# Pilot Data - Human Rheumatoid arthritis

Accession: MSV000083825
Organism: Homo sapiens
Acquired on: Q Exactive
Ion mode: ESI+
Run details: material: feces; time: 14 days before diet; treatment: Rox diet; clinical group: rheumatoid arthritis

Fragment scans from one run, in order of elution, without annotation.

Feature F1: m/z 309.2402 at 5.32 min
[55.044] 5
[55.055] 6
[60.009] 6
[67.055] 7
[95.086] 8
[111.026] 43
[167.089] 14
[169.914] 6
[179.088] 6
[239.111] 20
[309.240] 100

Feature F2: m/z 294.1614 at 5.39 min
[50.024] 5
[50.072] 5
[153.180] 8
[168.102] 18
[217.233] 8
[237.239] 8
[285.204] 9
[294.162] 100

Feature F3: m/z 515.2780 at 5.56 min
[84.081] 6
[87.993] 4
[108.903] 4
[116.972] 7
[174.990] 6
[185.011] 19
[189.007] 13
[192.022] 5
[203.021] 54
[251.058] 6
[357.173] 5
[399.189] 6
[413.199] 14
[415.215] 100
[431.211] 12
[433.225] 16
[469.245] 11
[492.262] 8

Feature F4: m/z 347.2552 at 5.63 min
[53.909] 5
[95.086] 8
[186.118] 8
[191.779] 8
[193.183] 7
[194.231] 7
[205.122] 22
[223.133] 20
[340.155] 8
[347.258] 100

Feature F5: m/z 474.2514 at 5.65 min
[97.088] 5
[98.031] 5
[118.861] 6
[152.118] 5
[185.011] 13
[203.022] 41
[265.075] 6
[269.085] 6
[287.332] 6
[323.130] 6
[335.132] 11
[337.147] 18
[339.162] 29
[341.178] 18
[357.172] 28
[359.190] 32
[369.210] 9
[396.228] 6
[411.185] 13
[413.197] 47
[414.241] 20
[415.214] 100
[432.250] 20
[433.223] 83
[451.230] 38
[469.245] 89

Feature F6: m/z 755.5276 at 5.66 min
[76.957] 2
[168.891] 2
[210.064] 2
[397.240] 10
[415.252] 100
[433.262] 33
[656.084] 3

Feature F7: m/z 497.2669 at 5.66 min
[115.964] 7
[116.972] 11
[143.001] 6
[152.040] 7
[174.991] 10
[185.011] 29
[189.006] 11
[199.027] 8
[203.021] 96
[237.042] 11
[249.078] 7
[285.114] 11
[337.147] 18
[339.163] 14
[341.179] 11
[343.089] 7
[357.173] 23
[359.188] 14
[399.183] 24
[411.178] 9
[413.199] 64
[415.213] 100
[415.256] 10
[433.225] 48
[433.268] 27
[451.230] 21
[451.275] 33
[469.246] 74
[474.253] 19

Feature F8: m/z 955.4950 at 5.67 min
[124.859] 6
[162.907] 10
[164.922] 6
[301.207] 6
[419.258] 14
[457.290] 51
[503.182] 23
[521.194] 100

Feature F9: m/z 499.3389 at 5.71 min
[67.972] 31
[84.081] 86
[124.040] 52
[195.164] 37
[205.016] 54
[359.167] 40
[369.010] 36
[415.197] 39
[417.213] 76
[435.219] 47
[471.243] 100

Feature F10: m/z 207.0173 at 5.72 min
[115.964] 100
[116.972] 4
[133.975] 45
[138.980] 2
[147.117] 3
[156.991] 5
[165.991] 10
[184.002] 21

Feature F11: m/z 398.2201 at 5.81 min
[131.000] 18
[143.001] 10
[145.016] 9
[153.021] 10
[157.016] 9
[158.996] 7
[167.037] 12
[170.994] 24
[171.031] 11
[173.011] 16
[174.990] 44
[175.004] 8
[181.053] 15
[185.011] 43
[189.006] 100
[191.001] 18
[199.027] 36
[203.021] 50
[205.017] 10
[213.042] 15
[215.057] 49
[217.036] 14
[217.054] 31
[271.084] 85
[271.116] 7
[273.078] 23
[289.094] 21
[291.090] 8
[299.116] 49
[337.168] 11
[339.184] 39
[339.221] 11
[355.178] 13
[357.233] 9
[373.188] 31
[375.184] 29

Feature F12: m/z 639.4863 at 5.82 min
[321.210] 39
[339.221] 100
[357.231] 70
[375.241] 6
[380.249] 2
[639.488] 9
